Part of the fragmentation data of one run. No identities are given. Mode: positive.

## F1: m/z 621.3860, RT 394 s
strong (>30%): 151.0609 152.0716
medium (5-30%): 104.0502 133.0514 134.0606 151.0704 152.0830 153.0800 207.1830 365.1910 567.1823 603.3875 604.4036
weak (<5%): 104.0452 108.0836 153.0698 174.0630 203.1846 235.1682 301.0767 508.3101 603.4079

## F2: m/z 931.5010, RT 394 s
strong (>30%): 931.4917
medium (5-30%): 151.0582 151.0692 152.0728
weak (<5%): 133.0638 134.0574 134.0661 334.1780 341.1060 381.1327 393.1871 422.3171 440.3261 440.3406 447.1962 469.2960 516.3126 572.3746 638.3693 879.1303 897.5554 914.5051

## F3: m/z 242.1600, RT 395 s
strong (>30%): 199.1301 199.1384
medium (5-30%): 148.0237 182.0991 184.1095 184.1189 185.1224 198.1251 198.1381 200.1413 212.1438 213.1531 224.1406 227.1709
weak (<5%): 109.9887 154.0793 157.0872 168.0878 180.0791 199.0606 214.1626 226.1594

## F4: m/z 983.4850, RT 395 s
strong (>30%): 983.4715
medium (5-30%): 775.4227
weak (<5%): 149.1376 415.1439 556.2957 720.9267 775.4730 776.4287 777.4146 805.4476 826.2827 855.4257 858.9091 878.9579 907.1976 910.4425 927.6716 945.9186 970.6979

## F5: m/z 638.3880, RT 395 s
strong (>30%): 134.0608 152.0687
medium (5-30%): 135.0677 151.0598 151.0686 152.0764 153.0767 153.0957 217.1276 231.1470 381.2568 620.3893 621.3546
weak (<5%): 105.0525 120.0519 133.0554 135.0584 219.1431 385.1092 469.3343 483.7481 596.3967

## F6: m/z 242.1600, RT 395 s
strong (>30%): 199.1341
medium (5-30%): 170.1000 184.1082 184.1193 185.1198 185.1307 199.1461 200.1412 213.1484
weak (<5%): 119.0196 148.0220 148.0318 167.0835 170.0868 172.2113 214.0819 214.1533 227.1648 227.1747 227.1833 240.0900 242.1561

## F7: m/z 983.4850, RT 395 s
strong (>30%): 983.4737
medium (5-30%): 775.4230
weak (<5%): 207.0898 580.2980 683.4568 721.9839 774.3965 774.4269 775.4708 776.4271 803.4403 847.2285 870.9452 891.4171 953.4835

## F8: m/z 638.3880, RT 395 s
strong (>30%): 134.0580 151.0635 152.0709 638.3878
medium (5-30%): 119.0898 133.0560 134.0675 135.0650 153.0721 163.0886 235.1341 336.1778 400.3438 401.1432 409.1836 425.1607 429.2774 578.0425 592.3932 595.2078 607.9634 620.4091

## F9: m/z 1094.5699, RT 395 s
strong (>30%): 1094.5614
medium (5-30%): 639.3677
weak (<5%): 134.0643 152.0673 266.1073 296.1123 403.9538 428.1563 469.3119 469.3448 590.1971 591.2196 620.3804 638.4078 639.3823 680.4274 752.4033 835.2166 840.1985 883.0720 932.4870 1076.5554

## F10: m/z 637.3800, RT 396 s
strong (>30%): 134.0626 151.0626 152.0716
medium (5-30%): 133.0545
weak (<5%): 104.0529 105.0576 137.8610 153.0739 153.0962 175.1610 215.1582 225.1711 330.1845 384.1882 441.3377 450.0977 460.0876 487.3369 500.2760 516.3082 620.3068 620.4057

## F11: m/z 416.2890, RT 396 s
strong (>30%): 81.0770 126.1276 133.1077 159.1152 201.0608 201.1672 210.0894 215.1398 229.1557 251.1543 257.1420 284.1150 331.6851 334.2272 334.2422 355.0923
medium (5-30%): 182.9935 199.1482 225.0951 298.2183 299.1335 356.1091

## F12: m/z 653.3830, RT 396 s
strong (>30%): 151.0636 152.0710
medium (5-30%): 133.0477 134.0576 134.0667 161.0999 189.1641 208.1507 249.1849 387.1961
weak (<5%): 104.0510 105.0743 164.1281 203.1484 207.1404 231.1710 233.1630 247.1590 311.0671 510.2508 541.2407 613.2123

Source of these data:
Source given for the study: cover crops
Preparation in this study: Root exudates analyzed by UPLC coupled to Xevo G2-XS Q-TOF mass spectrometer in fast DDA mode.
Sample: material: root exudate
Study: CoverCrop RootExudates LCMS/MS DDA
MassIVE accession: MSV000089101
